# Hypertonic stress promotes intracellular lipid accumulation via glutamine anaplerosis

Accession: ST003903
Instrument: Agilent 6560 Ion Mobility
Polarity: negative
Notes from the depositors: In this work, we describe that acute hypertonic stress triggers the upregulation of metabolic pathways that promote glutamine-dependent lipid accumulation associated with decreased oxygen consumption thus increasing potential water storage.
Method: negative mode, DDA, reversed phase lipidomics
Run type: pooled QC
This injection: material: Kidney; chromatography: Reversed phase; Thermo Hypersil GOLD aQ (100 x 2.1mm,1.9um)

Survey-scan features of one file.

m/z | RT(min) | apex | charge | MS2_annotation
597.532 | 13.54 | 5.6e6 | 1 |
1328.086 | 13.54 | 5.5e4 | 1 |
1148.052 | 13.54 | 3.1e4 | 1 |
588.496 | 13.54 | 1.5e4 | - |
550.521 | 13.55 | 9.1e5 | 1 |
248.973 | 13.56 | 3.3e4 | - |
1408.133 | 13.58 | 1.5e4 | 1 |
1276.056 | 13.59 | 1.4e5 | 1 |
834.755 | 13.59 | 1.2e4 | 1 |
586.497 | 13.60 | 3.6e4 | - |
860.771 | 13.60 | 1.7e4 | 1 |
1366.121 | 13.60 | 1.2e4 | - |
724.529 | 13.62 | 2.5e5 | 1 |
1305.086 | 13.62 | 3.5e4 | 1 |
1340.077 | 13.62 | 2.9e4 | 1 |
801.575 | 13.62 | 5.0e4 | 1 |
864.607 | 13.63 | 4.7e4 | 1 |
812.574 | 13.63 | 4.5e4 | 1 |
873.584 | 13.63 | 2.0e4 | 1 |
792.565 | 13.64 | 2.9e4 | 1 |
889.582 | 13.65 | 3.3e5 | 1 |
880.607 | 13.66 | 1.3e4 | 1 |
1548.136 | 13.66 | 1.3e4 | 1 |
1320.079 | 13.66 | 1.1e4 | 1 |
1574.144 | 13.67 | 1.8e4 | 1 |
788.547 | 13.68 | 8.1e5 | 1 |
810.527 | 13.68 | 1.7e4 | 1 |
827.591 | 13.68 | 1.1e4 | - |
776.565 | 13.69 | 2.2e5 | 1 |
1536.137 | 13.72 | 2.0e4 | 1 |
1540.100 | 13.73 | 2.1e4 | 1 |
1504.106 | 13.73 | 1.3e4 | 1 |
747.559 | 13.73 | 1.2e4 | 1 |
750.545 | 13.73 | 9.2e5 | 1 |
915.596 | 13.73 | 4.4e4 | 1 |
165.019 | 13.73 | 1.3e4 | - |
1546.151 | 13.73 | 1.3e4 | 1 |
803.587 | 13.74 | 1.7e4 | - |
1562.152 | 13.74 | 1.4e4 | 1 |
768.555 | 13.76 | 2.0e5 | 1 |
818.533 | 13.76 | 1.3e4 | 1 |
1520.123 | 13.76 | 1.3e4 | 1 |
840.613 | 13.77 | 2.8e5 | 1 |
838.596 | 13.77 | 6.6e4 | 1 |
856.608 | 13.78 | 3.0e5 | 1 |
738.544 | 13.78 | 4.9e4 | 1 |
814.597 | 13.79 | 2.8e5 | 1 |
778.573 | 13.81 | 1.0e5 | 1 |
730.539 | 13.81 | 9.8e4 | 1 |
1452.078 | 13.82 | 1.2e4 | 1 |
1512.135 | 13.83 | 2.3e4 | 1 |
756.555 | 13.83 | 1.5e4 | 1 |
1252.055 | 13.84 | 3.9e4 | 1 |
1490.080 | 13.84 | 2.5e4 | 1 |
674.513 | 13.84 | 1.3e4 | 1 |
1486.120 | 13.85 | 2.4e4 | 1 |
849.584 | 13.85 | 1.9e4 | 1 |
1460.105 | 13.85 | 1.2e4 | 1 |
700.529 | 13.86 | 2.2e6 | 1 |
1402.063 | 13.86 | 7.2e4 | 1 |
753.563 | 13.87 | 8.8e4 | - |
1428.078 | 13.87 | 4.2e4 | 1 |
1454.093 | 13.87 | 2.1e4 | 1 |
1475.123 | 13.87 | 1.4e4 | - |
818.592 | 13.88 | 1.6e5 | 1 |
1496.132 | 13.88 | 2.1e4 | 1 |
794.571 | 13.88 | 1.3e5 | 1 |
845.610 | 13.88 | 3.4e4 | - |
726.545 | 13.89 | 6.2e5 | 1 |
1430.088 | 13.89 | 2.0e4 | - |
1418.093 | 13.89 | 1.8e4 | 1 |
1522.144 | 13.89 | 1.4e4 | 1 |
1444.109 | 13.90 | 4.2e4 | 1 |
1405.077 | 13.90 | 1.1e4 | - |
844.607 | 13.91 | 6.8e4 | - |
1470.120 | 13.91 | 3.2e4 | 1 |
740.559 | 13.91 | 1.9e4 | 1 |
1506.135 | 13.92 | 1.2e4 | 1 |
788.574 | 13.93 | 8.0e5 | 1 |
762.566 | 13.93 | 3.0e5 | 1 |
866.628 | 13.93 | 8.4e4 | 1 |
875.601 | 13.93 | 1.7e4 | 1 |
1532.148 | 13.93 | 1.5e4 | 1 |
633.619 | 13.93 | 1.5e4 | 1 |
882.622 | 13.95 | 6.2e4 | 1 |
676.529 | 13.95 | 2.2e4 | 1 | C37H75NO7P-
1539.152 | 13.95 | 1.2e4 | - |
1431.094 | 13.95 | 1.1e4 | 1 |
768.555 | 13.95 | 3.8e5 | 1 |
610.542 | 13.95 | 1.1e5 | 1 |
1472.136 | 13.96 | 2.7e4 | - |
702.544 | 13.97 | 4.6e5 | 1 |
1446.122 | 13.97 | 2.9e4 | 1 |
828.612 | 13.97 | 2.8e4 | 1 |
728.559 | 13.98 | 2.6e5 | 1 |
1514.150 | 13.98 | 2.1e4 | 1 |
1473.141 | 13.98 | 2.2e4 | - |
1464.893 | 13.99 | 5.9e4 | 1 |
1448.138 | 13.99 | 3.6e4 | 1 |
636.557 | 13.99 | 2.0e4 | - |
1509.165 | 13.99 | 1.7e4 | - |
1560.183 | 13.99 | 1.4e4 | 1 |
1422.123 | 14.01 | 1.2e4 | 1 |
1438.878 | 14.01 | 6.3e4 | 1 |
1602.200 | 14.01 | 1.3e4 | - |
860.601 | 14.02 | 1.2e4 | 1 |
730.568 | 14.03 | 3.9e4 | 1 |
862.608 | 14.03 | 1.7e4 | 1 |
239.059 | 14.03 | 1.5e4 | 1 |
1474.151 | 14.04 | 2.7e4 | 1 |
1603.205 | 14.04 | 1.4e4 | - |
764.581 | 14.05 | 7.4e5 | 1 |
1510.177 | 14.05 | 7.5e4 | 1 |
1484.159 | 14.05 | 1.2e4 | 1 |
888.624 | 14.06 | 3.3e4 | 1 |
527.447 | 14.06 | 2.8e4 | 1 |
790.598 | 14.08 | 2.6e6 | 1 |
1536.193 | 14.08 | 1.3e5 | 1 |
1562.207 | 14.10 | 3.9e4 | 1 |
859.590 | 14.10 | 1.3e4 | - |
761.579 | 14.12 | 3.5e5 | - |
1507.173 | 14.12 | 2.4e4 | 1 |
816.613 | 14.13 | 4.3e5 | 1 |
787.594 | 14.13 | 1.2e5 | - |
891.597 | 14.13 | 3.3e4 | 1 |
782.571 | 14.13 | 2.5e4 | 1 |
663.629 | 14.13 | 1.3e4 | 1 |
1498.148 | 14.15 | 2.5e4 | 1 |
1461.133 | 14.15 | 1.1e4 | 1 |
752.561 | 14.16 | 2.9e5 | 1 |
609.558 | 14.16 | 2.8e4 | - |
1524.164 | 14.16 | 1.1e4 | 1 |
812.543 | 14.17 | 2.4e4 | 1 |
1464.135 | 14.17 | 2.0e4 | 1 |
1490.140 | 14.18 | 1.4e5 | 1 |
1516.165 | 14.19 | 4.0e4 | 1 |
744.556 | 14.20 | 2.5e6 | 1 |
1559.181 | 14.22 | 2.3e4 | - |
917.612 | 14.22 | 1.5e4 | 1 |
1540.169 | 14.22 | 1.3e4 | 1 |
1552.188 | 14.22 | 1.2e4 | 1 |
1532.163 | 14.23 | 1.5e5 | 1 |
1578.203 | 14.24 | 5.1e4 | 1 |
1604.218 | 14.24 | 3.1e4 | 1 |
1558.176 | 14.24 | 2.4e4 | - |
714.544 | 14.25 | 2.1e4 | 1 |
800.625 | 14.26 | 1.6e4 | 1 |
806.592 | 14.27 | 8.7e4 | 1 |
773.586 | 14.27 | 1.2e4 | 1 |
1594.202 | 14.28 | 1.3e4 | 1 |
1620.216 | 14.29 | 2.0e5 | 1 |
832.609 | 14.30 | 3.5e6 | 1 |
778.576 | 14.30 | 9.5e4 | 1 |
1646.231 | 14.30 | 3.7e4 | 1 |
772.582 | 14.30 | 3.0e4 | - |
1566.185 | 14.30 | 1.2e4 | 1 |
755.579 | 14.31 | 4.3e4 | - |
1542.178 | 14.31 | 1.6e4 | 1 |
1576.164 | 14.31 | 1.1e4 | 1 |
900.595 | 14.32 | 3.0e4 | 1 |
624.559 | 14.37 | 1.1e5 | 1 |
1591.235 | 14.38 | 1.9e4 | 1 |
1617.250 | 14.40 | 1.5e4 | 1 |
1643.265 | 14.40 | 1.3e4 | 1 |
803.629 | 14.42 | 2.5e5 | 1 |
780.591 | 14.42 | 5.7e4 | 1 |
716.558 | 14.42 | 1.2e4 | 1 |
770.571 | 14.43 | 1.2e5 | 1 |
829.645 | 14.44 | 1.9e5 | 1 |
858.624 | 14.45 | 3.9e5 | 1 |
855.661 | 14.45 | 1.8e5 | 1 |
740.560 | 14.45 | 1.7e4 | 1 |
742.573 | 14.45 | 1.6e4 | 1 |
842.628 | 14.49 | 1.5e5 | 1 |
796.586 | 14.50 | 1.1e5 | 1 |
802.562 | 14.50 | 1.3e4 | - |
884.638 | 14.52 | 6.1e4 | 1 |
766.577 | 14.52 | 2.4e4 | 1 |
768.587 | 14.55 | 1.1e4 | - |
1219.804 | 14.57 | 3.9e4 | 1 |
239.059 | 14.57 | 2.2e4 | 1 |
313.078 | 14.57 | 2.2e4 | 1 |
165.040 | 14.57 | 1.7e4 | - |
1173.798 | 14.57 | 1.2e4 | 1 |
1193.788 | 14.58 | 4.3e4 | 1 |
758.571 | 14.58 | 3.3e4 | 1 |
1147.782 | 14.58 | 1.3e4 | 1 |
702.543 | 14.62 | 1.3e4 | 1 |
1516.168 | 14.62 | 1.3e4 | 1 |
728.560 | 14.64 | 8.1e5 | 1 |
1458.124 | 14.64 | 1.4e4 | 1 |
868.643 | 14.66 | 4.6e4 | 1 |
1484.140 | 14.67 | 1.1e4 | 1 |
822.571 | 14.68 | 1.2e4 | - |
890.639 | 14.69 | 5.0e4 | 1 |
754.576 | 14.70 | 3.8e5 | 1 |
1467.409 | 14.70 | 1.1e4 | - |
1466.910 | 14.71 | 2.7e5 | 1 |
638.573 | 14.72 | 2.7e5 | 1 |
690.605 | 14.72 | 1.9e5 | 1 |
704.559 | 14.72 | 2.5e4 | 1 |
749.702 | 14.72 | 1.6e4 | - |
1486.152 | 14.72 | 1.3e4 | 1 |
592.568 | 14.72 | 1.2e4 | 1 |
664.589 | 14.74 | 2.1e5 | 1 |
730.575 | 14.78 | 4.7e5 | 1 |
798.566 | 14.78 | 1.6e4 | 1 |
848.621 | 14.80 | 2.2e4 | 1 |
756.591 | 14.83 | 2.9e5 | 1 |
789.608 | 14.83 | 7.5e4 | - |
846.623 | 14.84 | 5.8e4 | 1 |
675.665 | 14.84 | 3.5e4 | 1 |
783.611 | 14.84 | 2.9e4 | 1 |
822.597 | 14.84 | 1.5e4 | 1 |
894.659 | 14.86 | 1.4e4 | 1 |
782.606 | 14.87 | 7.0e4 | - |
815.625 | 14.87 | 6.5e4 | - |
872.639 | 14.87 | 2.1e4 | 1 |
780.591 | 14.88 | 1.1e5 | 1 |
843.655 | 14.88 | 1.1e5 | - |
841.639 | 14.90 | 1.7e4 | - |
816.614 | 14.93 | 1.9e5 | 1 |
637.589 | 14.93 | 2.4e4 | - |
772.586 | 14.94 | 1.5e5 | 1 |
824.616 | 14.94 | 2.8e4 | 1 | PE 42:3, C47H88NO8P [M-H]-
854.673 | 14.95 | 1.6e5 | 1 |
763.717 | 14.95 | 1.2e4 | 1 |
777.732 | 14.95 | 1.1e4 | 1 |
840.578 | 14.95 | 1.1e4 | 1 |
798.602 | 14.96 | 1.8e5 | 1 |
705.676 | 14.96 | 5.5e4 | 1 |
828.658 | 14.97 | 2.0e5 | 1 |
710.630 | 15.01 | 2.5e4 | 1 |
768.591 | 15.02 | 1.6e4 | 1 |
742.576 | 15.02 | 1.5e4 | 1 |
239.060 | 15.03 | 2.2e4 | 1 |
313.079 | 15.03 | 1.7e4 | - |
165.041 | 15.03 | 1.7e4 | 1 |
684.615 | 15.03 | 1.2e4 | 1 |
645.562 | 15.04 | 1.5e4 | 1 |
678.605 | 15.06 | 3.9e4 | 1 |
652.589 | 15.08 | 2.7e4 | 1 |
792.613 | 15.09 | 3.1e5 | 1 |
1592.256 | 15.09 | 2.6e4 | 1 |
1566.240 | 15.09 | 1.5e4 | 1 |
818.629 | 15.10 | 1.1e6 | 1 |
1618.273 | 15.11 | 1.5e4 | 1 |
844.645 | 15.12 | 3.6e5 | 1 |
870.659 | 15.12 | 4.8e4 | 1 |
886.654 | 15.14 | 1.3e5 | 1 |
1631.303 | 15.14 | 4.0e4 | 1 |
1657.317 | 15.15 | 1.6e4 | 1 |
1634.290 | 15.16 | 1.2e4 | 1 |
857.676 | 15.18 | 1.5e6 | 1 |
860.641 | 15.18 | 2.7e5 | 1 |
1605.287 | 15.18 | 2.3e4 | 1 |
835.625 | 15.18 | 1.1e4 | 1 |
650.609 | 15.18 | 1.1e4 | 1 |
1670.350 | 15.19 | 3.6e4 | 1 |
1673.324 | 15.19 | 1.9e4 | 1 |
912.667 | 15.19 | 1.9e4 | 1 | PC 42:3, C50H94NO8P [M+HCOO]-
797.653 | 15.19 | 1.2e4 | 1 |
925.662 | 15.20 | 2.8e4 | 1 |
1648.305 | 15.20 | 1.1e4 | 1 |
1644.334 | 15.21 | 4.5e4 | 1 |
834.622 | 15.21 | 2.1e4 | - |
1647.322 | 15.23 | 1.4e4 | - |
1175.814 | 15.23 | 1.3e4 | 1 |
831.660 | 15.25 | 1.1e6 | 1 |
1221.820 | 15.25 | 4.4e4 | 1 |
899.647 | 15.25 | 2.3e4 | 1 |
1618.315 | 15.25 | 1.9e4 | 1 |
842.671 | 15.29 | 1.7e4 | - |
808.622 | 15.30 | 1.6e4 | 1 |
883.690 | 15.31 | 1.2e4 | - | SM 44:3;O2, C49H95N2O6P [M+HCOO]-
1569.266 | 15.33 | 2.3e4 | 1 |
1543.248 | 15.33 | 1.5e4 | 1 |
1163.750 | 15.33 | 1.2e4 | 1 |
756.592 | 15.34 | 4.9e5 | 1 |
782.608 | 15.34 | 2.0e5 | 1 |
824.582 | 15.34 | 1.3e4 | 1 |
692.621 | 15.37 | 1.2e6 | 1 |
646.614 | 15.38 | 2.2e4 | 1 |
1404.211 | 15.38 | 1.3e4 | 1 |
666.605 | 15.40 | 1.1e6 | 1 |
620.599 | 15.40 | 2.5e4 | 1 |
165.019 | 15.41 | 1.4e4 | - |
732.591 | 15.42 | 2.0e4 | 1 |
1018.741 | 15.42 | 1.4e4 | 1 |
784.622 | 15.43 | 1.4e5 | 1 |
817.640 | 15.43 | 4.9e4 | - |
239.059 | 15.43 | 2.0e4 | 1 |
165.040 | 15.43 | 1.2e4 | - |
791.749 | 15.43 | 1.1e4 | - |
758.607 | 15.45 | 3.5e5 | 1 |
313.078 | 15.45 | 1.1e4 | 1 |
843.656 | 15.46 | 6.6e4 | - |
850.632 | 15.49 | 1.9e4 | 1 |
816.578 | 15.49 | 1.1e4 | - |
816.585 | 15.51 | 1.1e4 | - |
717.713 | 15.54 | 3.4e4 | 1 |
826.633 | 15.57 | 8.4e4 | 1 |
924.675 | 15.59 | 1.4e4 | - |
856.689 | 15.60 | 3.4e5 | - |
800.618 | 15.60 | 1.6e5 | 1 |
668.619 | 15.60 | 2.1e4 | 1 |
810.681 | 15.61 | 1.4e4 | 1 |
747.723 | 15.63 | 2.8e4 | 1 |
860.688 | 15.64 | 2.2e4 | - |
770.606 | 15.64 | 1.1e4 | 1 |
984.742 | 15.67 | 1.3e4 | 1 |
712.646 | 15.68 | 2.9e4 | 1 |
834.669 | 15.68 | 1.4e4 | 1 |
680.620 | 15.71 | 9.2e4 | 1 |
871.684 | 15.78 | 2.6e4 | - |
845.675 | 15.79 | 1.5e5 | - |
678.641 | 15.79 | 2.0e4 | 1 |
239.060 | 15.80 | 1.4e4 | - |
1009.747 | 15.81 | 1.1e4 | 1 |
810.638 | 15.90 | 2.2e4 | 1 |
986.757 | 15.90 | 1.6e4 | 1 |
784.623 | 15.94 | 1.2e5 | 1 |
960.742 | 15.94 | 2.3e4 | 1 |
720.651 | 15.95 | 2.0e4 | 1 |
898.690 | 15.98 | 1.5e4 | 1 |
165.020 | 15.98 | 1.1e4 | - |
112.985 | 15.99 | 3.3e4 | - |
762.623 | 15.99 | 1.8e4 | 1 |
694.636 | 16.00 | 1.7e6 | 1 |
885.706 | 16.00 | 3.2e4 | 1 |
648.630 | 16.00 | 3.1e4 | 1 |
914.684 | 16.01 | 6.6e4 | 1 |
1509.326 | 16.01 | 1.2e4 | 1 |
872.676 | 16.02 | 1.3e5 | 1 |
916.690 | 16.04 | 1.2e4 | 1 |
846.661 | 16.06 | 3.5e5 | 1 |
888.670 | 16.06 | 7.3e4 | 1 |
786.638 | 16.06 | 6.8e4 | 1 |
1661.350 | 16.06 | 2.1e4 | 1 |
859.692 | 16.07 | 1.3e6 | 1 |
1674.380 | 16.08 | 3.1e4 | 1 |
928.682 | 16.08 | 2.3e4 | 1 |
239.059 | 16.11 | 1.4e4 | 1 |
820.643 | 16.12 | 4.8e4 | - |
927.678 | 16.12 | 4.2e4 | - |
1004.768 | 16.13 | 1.8e4 | 1 |
821.647 | 16.15 | 2.3e4 | 1 |
759.760 | 16.17 | 1.9e4 | 1 |
828.649 | 16.18 | 9.8e4 | 1 |
789.770 | 16.24 | 1.5e4 | 1 |
1011.763 | 16.24 | 1.4e4 | 1 |
1037.779 | 16.24 | 1.2e4 | 1 |
708.651 | 16.27 | 1.3e4 | 1 |
980.768 | 16.30 | 1.4e4 | 1 |
954.753 | 16.31 | 2.5e4 | 1 |
239.059 | 16.39 | 1.1e4 | - |
988.773 | 16.41 | 1.4e4 | 1 |
722.667 | 16.54 | 1.3e4 | 1 |
964.773 | 16.57 | 1.1e4 | 1 |
938.758 | 16.60 | 2.7e4 | 1 |
473.282 | 16.60 | 1.1e4 | - |
1039.794 | 16.63 | 1.2e4 | 1 |
801.806 | 16.68 | 1.2e4 | 1 |
982.784 | 16.76 | 6.0e4 | 1 |
1421.947 | 16.99 | 1.2e4 | 1 |
900.706 | 17.14 | 1.2e4 | 1 |
916.701 | 17.16 | 2.6e4 | - |
1371.933 | 17.17 | 3.3e4 | 1 |
1397.948 | 17.17 | 2.8e4 | 1 |
1423.962 | 17.24 | 1.6e4 | 1 |
917.704 | 17.24 | 1.4e4 | - |
874.691 | 17.30 | 4.3e4 | 1 |
1449.977 | 17.41 | 1.3e4 | 1 |
1425.980 | 17.60 | 7.0e4 | - |
1402.974 | 17.60 | 1.4e4 | 1 |
1399.965 | 17.62 | 1.1e5 | 1 |
1452.998 | 17.62 | 1.7e4 | - |
1426.983 | 17.65 | 5.8e4 | - |
1451.994 | 17.67 | 2.0e4 | - |
1421.945 | 17.68 | 1.1e4 | - |
1373.947 | 17.74 | 1.8e4 | 1 |
473.282 | 17.74 | 1.2e4 | 1 |
1413.979 | 17.95 | 1.3e4 | 1 |
248.973 | 17.98 | 3.9e4 | - |
473.282 | 18.14 | 1.4e4 | - |
1454.010 | 18.16 | 3.2e4 | 1 |
1427.996 | 18.17 | 8.6e4 | 1 |
1401.979 | 18.25 | 3.9e4 | 1 |
1456.025 | 18.81 | 2.0e4 | 1 |
1431.014 | 18.93 | 1.8e4 | 1 |
1403.994 | 19.04 | 2.0e4 | 1 |
1174.034 | 19.78 | 1.5e4 | 1 |
596.527 | 22.70 | 1.3e4 | 1 |
810.528 | 22.84 | 1.2e4 | 1 |
872.638 | 22.84 | 1.1e4 | 1 |
788.545 | 22.85 | 9.6e4 | 1 |
844.607 | 22.85 | 1.6e4 | 1 |
760.514 | 22.85 | 1.6e4 | 1 |
816.576 | 22.85 | 1.1e4 | 1 |
158.975 | 22.88 | 1.8e4 | 1 |
